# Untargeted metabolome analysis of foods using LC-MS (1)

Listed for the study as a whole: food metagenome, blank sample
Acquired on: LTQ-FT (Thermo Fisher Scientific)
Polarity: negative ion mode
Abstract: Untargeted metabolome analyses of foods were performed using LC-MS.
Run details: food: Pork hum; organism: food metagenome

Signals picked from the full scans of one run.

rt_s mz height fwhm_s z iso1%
3930 752.568 1.3e4 17 - -
3932 1071.474 2.6e4 27 - -
3932 987.261 2.2e4 27 - -
3932 987.912 2.0e4 27 2 185
3932 987.190 2.0e4 27 2 186
3932 988.278 1.5e4 38 - -
3934 977.456 5.3e4 40 1 47
3934 1354.023 3.5e4 47 - -
3934 559.452 3.5e4 27 - -
3934 987.708 3.1e4 29 - -
3934 997.656 2.3e4 25 - -
3934 988.085 1.8e4 25 3 195
3934 977.436 1.8e4 25 - -
3934 987.817 1.8e4 36 - -
3934 988.065 1.8e4 23 3 204
3934 394.622 1.6e4 12 - -
3934 988.970 1.4e4 27 - -
3934 941.442 1.3e4 21 - -
3934 986.820 1.3e4 34 - -
3936 1032.551 5.5e4 34 1 57
3936 518.466 5.2e4 29 - -
3936 943.488 4.4e4 20 - -
3936 482.104 4.1e4 27 - -
3936 966.134 4.0e4 27 - -
3936 978.563 3.9e4 29 - -
3936 987.343 3.8e4 25 3 96
3936 960.968 3.3e4 27 - -
3936 519.590 3.1e4 27 - -
3936 987.285 3.1e4 23 3 193
3936 520.720 3.0e4 49 - -
3936 448.261 2.8e4 23 - -
3936 988.644 2.7e4 27 1 38
3936 749.429 2.5e4 27 - -
3936 449.382 2.5e4 16 - -
3936 985.512 2.4e4 40 - -
3936 987.226 2.4e4 25 2 117
3936 559.888 2.3e4 29 - -
3936 987.804 2.2e4 25 1 55
3936 750.996 2.2e4 48 - -
3936 1118.880 2.2e4 27 - -
3936 564.282 2.2e4 29 - -
3936 987.861 2.1e4 23 2 85
3936 197.911 2.0e4 27 - -
3936 987.167 2.0e4 25 2 162
3936 1015.516 2.0e4 13 - -
3936 987.049 1.7e4 23 - -
3936 941.574 1.5e4 27 - -
3936 986.980 1.5e4 25 3 228
3937 197.710 7.0e4 14 - -
3937 1127.655 7.0e4 32 - -
3937 987.414 6.6e4 29 1 55
3937 1122.373 6.1e4 29 - -
3937 847.079 5.6e4 27 - -
3937 839.169 5.3e4 29 - -
3937 1125.889 4.5e4 32 - -
3937 986.512 4.3e4 27 - -
3937 690.571 3.9e4 27 - -
3937 1110.387 3.6e4 13 - -
3937 988.620 3.3e4 36 - -
3937 674.489 3.1e4 27 - -
3937 1129.426 3.1e4 27 - -
3937 481.781 2.7e4 32 - -
3937 941.548 2.6e4 27 1 54
3937 1381.097 2.6e4 29 - -
3937 745.544 2.4e4 49 - -
3937 424.963 2.3e4 27 - -
3937 988.656 2.3e4 25 - -
3937 394.617 2.3e4 14 - -
3937 394.607 2.2e4 29 - -
3937 789.219 2.2e4 14 - -
3937 987.827 2.0e4 36 2 96
3937 987.888 2.0e4 27 2 129
3937 450.226 2.0e4 19 - -
3937 988.826 1.9e4 19 2 65
3937 188.308 1.9e4 25 - -
3937 988.108 1.8e4 23 3 210
3937 552.459 1.7e4 29 - -
3937 483.184 1.7e4 14 - -
3937 987.927 1.7e4 29 3 102
3937 986.915 1.4e4 29 3 186
3937 988.255 1.3e4 27 2 133
3937 986.467 1.2e4 23 2 101
3937 988.893 1.2e4 11 2 82
3939 516.975 7.6e4 29 - -
3939 748.649 7.6e4 29 - -
3939 561.199 7.5e4 29 - -
3939 675.757 7.0e4 27 - -
3939 673.225 6.8e4 29 - -
3939 610.569 6.2e4 27 - -
3939 846.082 6.0e4 29 - -
3939 671.967 4.7e4 27 - -
3939 613.696 4.3e4 46 - -
3939 480.493 3.5e4 44 - -
3939 841.133 3.4e4 23 - -
3939 517.347 2.7e4 21 - -
3939 987.308 2.6e4 29 3 168
3939 520.342 2.6e4 29 - -
3939 552.450 2.6e4 27 - -
3939 450.791 2.5e4 14 - -
3939 979.551 2.5e4 23 - -
3939 987.779 2.5e4 17 1 62
3939 517.595 2.3e4 27 - -
3939 987.062 2.2e4 23 3 255
3939 422.799 2.1e4 25 - -
3939 987.237 2.0e4 36 2 140
3939 987.120 1.9e4 23 1 99
3939 516.854 1.8e4 19 - -
3939 987.178 1.8e4 27 2 178
3939 987.994 1.8e4 27 3 107
3939 987.155 1.8e4 23 1 85
3939 988.727 1.8e4 23 1 66
3939 448.541 1.8e4 36 - -
3939 988.053 1.7e4 32 3 150
3939 986.610 1.5e4 23 3 94
3939 141.078 1.4e4 32 - -
3939 941.598 1.3e4 36 - -
3941 560.324 6.5e4 44 - -
3941 563.839 5.8e4 29 - -
3941 987.379 5.0e4 25 1 41
3941 481.136 5.0e4 46 - -
3941 479.852 4.9e4 29 - -
3941 483.726 4.7e4 29 - -
3941 996.633 4.5e4 27 - -
3941 615.799 4.3e4 29 - -
3941 982.498 3.7e4 42 - -
3941 751.780 3.6e4 29 - -
3941 518.093 3.6e4 25 - -
3941 450.508 3.5e4 29 - -
3941 560.761 3.4e4 27 - -
3941 840.149 3.4e4 25 - -
3941 845.087 3.3e4 25 - -
3941 562.516 3.2e4 25 - -
3941 561.637 3.1e4 48 - -
3941 963.544 3.0e4 32 - -
3941 449.944 2.9e4 29 - -
3941 980.339 2.6e4 27 1 59
3941 994.797 2.6e4 32 - -
3941 988.691 2.4e4 21 - -
3941 842.118 2.3e4 20 - -
3941 957.131 2.2e4 21 - -
3941 611.608 2.2e4 29 - -
3941 987.772 2.0e4 42 2 84
3941 516.233 2.0e4 18 - -
3941 844.095 2.0e4 27 - -
3941 519.966 2.0e4 32 - -
3941 958.406 1.9e4 20 - -
3941 520.092 1.9e4 29 - -
3941 987.073 1.9e4 23 - -
3941 520.971 1.8e4 22 - -
3941 987.839 1.7e4 27 2 111
3941 987.897 1.7e4 23 3 102
3941 1269.744 1.6e4 43 - -
3941 987.096 1.6e4 20 - -
3941 995.817 1.3e4 29 - -
3944 1343.898 4.3e4 34 - -
3944 483.076 4.2e4 29 - -
3944 1348.942 4.2e4 48 - -
3944 518.840 4.1e4 29 - -
3944 1072.476 2.5e4 36 - -
3944 564.725 2.5e4 23 - -
3944 683.701 2.1e4 32 - -
3944 987.758 1.9e4 34 2 89
3944 527.074 1.8e4 20 - -
3944 987.792 1.7e4 29 2 108
3944 988.926 1.4e4 20 2 155
3944 988.848 1.2e4 25 2 112
3946 1039.494 6.8e4 36 1 65
3946 690.557 4.2e4 23 - -
3946 613.830 3.6e4 29 - -
3946 480.172 3.1e4 29 - -
3946 394.612 2.9e4 21 - -
3946 480.814 2.5e4 23 - -
3946 988.415 2.4e4 14 - -
3946 460.376 2.1e4 16 - -
3946 988.704 2.1e4 27 - -
3946 989.595 2.0e4 27 - -
3946 987.874 1.8e4 13 3 112
3946 987.214 1.8e4 25 2 147
3946 920.740 1.7e4 14 - -
3946 989.619 1.7e4 25 - -
3946 1029.530 1.6e4 20 - -
3946 988.143 1.3e4 32 - -
3946 988.022 1.2e4 11 - -
3948 987.085 1.8e4 27 - -
3948 988.246 1.7e4 38 - -
3948 987.039 1.5e4 42 1 98
3948 986.897 1.4e4 18 - -
3948 941.560 1.4e4 27 - -
3951 1271.699 4.3e4 18 1 79
3951 1270.748 1.2e4 11 - -
3953 1027.515 2.4e4 18 - -
3955 1087.444 6.9e4 11 1 72
3955 925.483 2.8e4 13 1 54
3955 1041.438 1.3e4 6 - -
3957 957.497 2.8e4 16 - -
3959 1026.529 1.4e4 13 - -
3961 909.488 3.9e4 18 1 57
3963 945.463 1.9e4 16 1 50
3971 1341.761 1.5e4 16 1 77
3973 1047.492 7.7e4 21 1 56
3975 1073.517 2.2e4 18 1 62
3975 809.434 1.5e4 18 1 43
3975 911.504 1.3e4 20 1 62
3977 851.444 4.8e4 18 1 41
3977 793.438 3.0e4 21 1 47
3993 580.326 5.7e4 23 1 28
4000 1317.706 2.5e4 31 1 76
4002 492.273 5.1e4 18 1 24
4004 868.465 1.8e4 16 1 48
4009 1273.680 4.8e4 14 1 62
4009 943.491 4.0e4 18 1 56
4009 909.486 1.3e4 22 1 67
4011 773.358 2.1e4 24 1 40
4011 975.513 1.4e4 22 1 58
4014 751.377 3.0e4 20 1 46
4014 357.174 1.6e4 22 1 21
4018 1401.728 1.9e4 18 1 85
4022 1025.530 5.0e4 20 1 53
4024 1137.570 1.3e4 18 1 54
4026 991.467 6.3e4 15 1 53
4026 1285.735 2.8e4 15 1 72
4026 1061.509 2.3e4 20 1 57
4035 611.284 7.1e4 20 1 28
4038 540.367 1.6e4 55 - -
4040 407.280 1.2e4 16 - -
4042 453.286 2.2e4 16 1 29
4042 1045.521 1.7e4 20 1 59
4045 897.487 3.6e4 19 1 55
4045 492.127 1.2e4 90 - -
4047 943.493 3.6e4 15 1 59
4049 191.506 1.6e4 20 - -
4055 979.490 7.2e4 32 1 52
4055 1042.464 1.6e4 32 - -
4055 995.465 1.5e4 32 - -
4055 1003.542 1.4e4 28 - -
4057 1125.887 3.6e4 26 - -
4057 482.104 3.1e4 26 - -
4057 1343.904 2.9e4 26 - -
4057 690.569 2.2e4 11 - -
4057 424.972 1.8e4 13 - -
4057 394.618 1.7e4 11 - -
4057 450.790 1.6e4 12 - -
4057 1351.475 1.4e4 13 - -
4059 1124.128 5.8e4 26 - -
4059 675.755 5.2e4 26 - -
4059 957.582 4.7e4 22 1 54
4059 610.571 4.5e4 26 - -
4059 947.446 3.7e4 20 1 51
4059 560.762 3.0e4 24 - -
4059 751.778 3.0e4 26 - -
4059 480.494 2.7e4 28 - -
4059 561.638 2.5e4 24 - -
4059 840.153 2.4e4 24 - -
4059 957.355 2.3e4 22 1 70
4059 520.718 2.2e4 30 - -
4059 957.333 2.1e4 24 3 89
4059 958.629 2.1e4 18 - -
4059 957.136 2.1e4 24 - -
4059 520.341 2.0e4 26 - -
4059 481.781 1.9e4 24 - -
4059 449.944 1.9e4 26 - -
4059 957.290 1.9e4 22 2 62
4059 517.596 1.7e4 20 - -
4059 957.212 1.4e4 22 2 156
4059 957.894 1.3e4 9 2 163
4059 448.262 1.2e4 34 - -
4059 958.247 1.2e4 18 3 266
4062 562.076 7.8e4 26 - -
4062 562.956 7.7e4 26 - -
4062 614.744 7.6e4 26 - -
4062 519.215 7.1e4 26 1 31
4062 959.689 7.0e4 26 - -
4062 1009.480 6.4e4 26 1 50
4062 677.027 6.2e4 26 - -
4062 1120.627 6.0e4 26 - -
4062 958.548 5.7e4 24 1 31
4062 561.200 5.4e4 26 - -
4062 1127.652 5.0e4 26 - -
4062 563.838 4.9e4 26 - -
4062 191.707 4.1e4 22 - -
4062 847.076 4.0e4 26 - -
4062 1122.375 3.9e4 28 - -
4062 846.079 3.9e4 26 - -
4062 613.696 3.8e4 26 - -
4062 518.840 3.4e4 26 - -
4062 483.724 3.3e4 15 - -
4062 671.969 3.3e4 26 - -
4062 845.086 3.1e4 26 - -
4062 518.093 3.1e4 26 - -
4062 479.853 3.1e4 26 - -
4062 483.075 3.1e4 24 - -
4062 674.488 2.8e4 22 - -
4062 559.454 2.8e4 26 - -
4062 958.606 2.6e4 18 - -
4062 519.590 2.5e4 24 2 63
4062 841.135 2.5e4 26 - -
4062 966.074 2.4e4 22 - -
4062 960.970 2.4e4 22 - -
4062 963.544 1.9e4 26 - -
4062 958.662 1.9e4 20 - -
4062 745.547 1.9e4 26 - -
4062 1129.422 1.8e4 28 - -
4062 957.168 1.8e4 16 2 106
4062 182.305 1.7e4 22 - -
4062 964.349 1.7e4 18 - -
4062 517.348 1.7e4 26 - -
4062 957.766 1.7e4 14 - -
4062 564.280 1.7e4 28 - -
4062 516.235 1.7e4 24 - -
4062 957.788 1.4e4 24 2 69
4062 844.095 1.4e4 22 - -
4062 958.717 1.4e4 18 - -
4062 950.757 1.3e4 20 - -
4062 970.040 1.3e4 18 - -
4062 957.245 1.3e4 20 2 76
4062 558.586 1.3e4 22 - -
4062 950.072 1.3e4 24 - -
4062 957.861 1.2e4 26 2 130
4062 957.060 1.2e4 22 3 266
4064 967.431 7.1e4 26 - -
4064 750.211 7.0e4 26 - -
4064 612.651 6.6e4 26 - -
4064 1001.535 6.3e4 28 1 57
4064 516.977 5.4e4 26 - -
4064 748.650 5.3e4 28 - -
4064 481.137 4.0e4 24 - -
4064 966.132 3.6e4 24 - -
4064 839.172 3.6e4 26 - -
4064 518.467 3.4e4 26 - -
4064 613.832 2.8e4 26 - -
4064 562.516 2.4e4 26 - -
4064 450.507 2.4e4 24 - -
4064 552.449 2.3e4 22 - -
4064 958.640 2.1e4 22 - -
4064 519.965 2.0e4 24 - -
4064 750.994 1.9e4 34 - -
4064 1381.071 1.9e4 13 - -
4064 394.611 1.6e4 24 - -
4064 957.191 1.6e4 20 2 88
4064 957.222 1.4e4 24 2 88
4064 957.124 1.4e4 16 - -
4064 564.723 1.4e4 28 - -
4064 957.151 1.3e4 18 2 117
4064 981.495 1.2e4 30 - -
4066 747.095 6.3e4 26 - -
4066 560.325 4.9e4 26 - -
4066 673.226 4.5e4 26 - -
4066 615.797 3.1e4 26 - -
4066 1348.940 3.0e4 22 - -
4066 957.389 3.0e4 20 1 60
4066 613.820 2.9e4 20 - -
4066 1354.019 2.8e4 28 - -
4066 958.412 2.7e4 18 - -
4066 1110.638 2.4e4 22 - -
4066 480.173 2.2e4 24 - -
4066 958.618 2.2e4 22 - -
4066 559.889 2.1e4 24 - -
4066 552.439 2.1e4 13 - -
4066 949.086 2.0e4 22 - -
4066 749.429 1.8e4 26 - -
4066 480.815 1.7e4 24 - -
4066 958.844 1.6e4 18 - -
4066 611.609 1.6e4 26 - -
4066 451.072 1.5e4 26 - -
4066 953.745 1.4e4 22 - -
4066 449.382 1.4e4 20 - -
4066 527.076 1.4e4 30 - -
4066 448.542 1.4e4 30 - -
4066 683.704 1.3e4 15 - -
4066 958.739 1.3e4 20 - -
4066 957.907 1.2e4 11 1 56
4066 957.178 1.2e4 18 2 122
4066 957.103 1.2e4 24 - -
4068 690.545 3.0e4 17 - -
4068 1057.435 2.3e4 30 1 72
4068 1118.885 2.1e4 24 - -
4068 911.559 1.8e4 24 - -
4068 957.311 1.6e4 22 3 134
4068 957.821 1.2e4 15 - -
4068 502.219 1.2e4 15 - -
4071 1041.462 3.4e4 28 - -
4071 962.498 2.3e4 17 - -
4073 963.489 1.6e4 17 1 63
4073 394.600 1.5e4 15 - -
4075 897.488 4.8e4 17 1 49
4077 329.234 5.8e4 11 1 20
4077 1239.731 2.0e4 17 - -
4079 763.428 1.9e4 12 - -
4079 983.524 1.9e4 19 1 72
4087 811.450 3.1e4 17 1 49
4087 801.421 1.5e4 17 1 39
4089 809.434 1.8e4 17 1 51
4094 971.487 3.2e4 22 1 50
4094 961.495 3.2e4 22 - -
4096 981.507 7.3e4 12 1 47
4096 375.185 4.9e4 26 1 20
4096 1017.482 4.1e4 17 1 54
4099 635.417 1.4e4 12 1 45
4103 986.467 3.3e4 27 - -
4106 1163.491 3.1e4 13 1 80
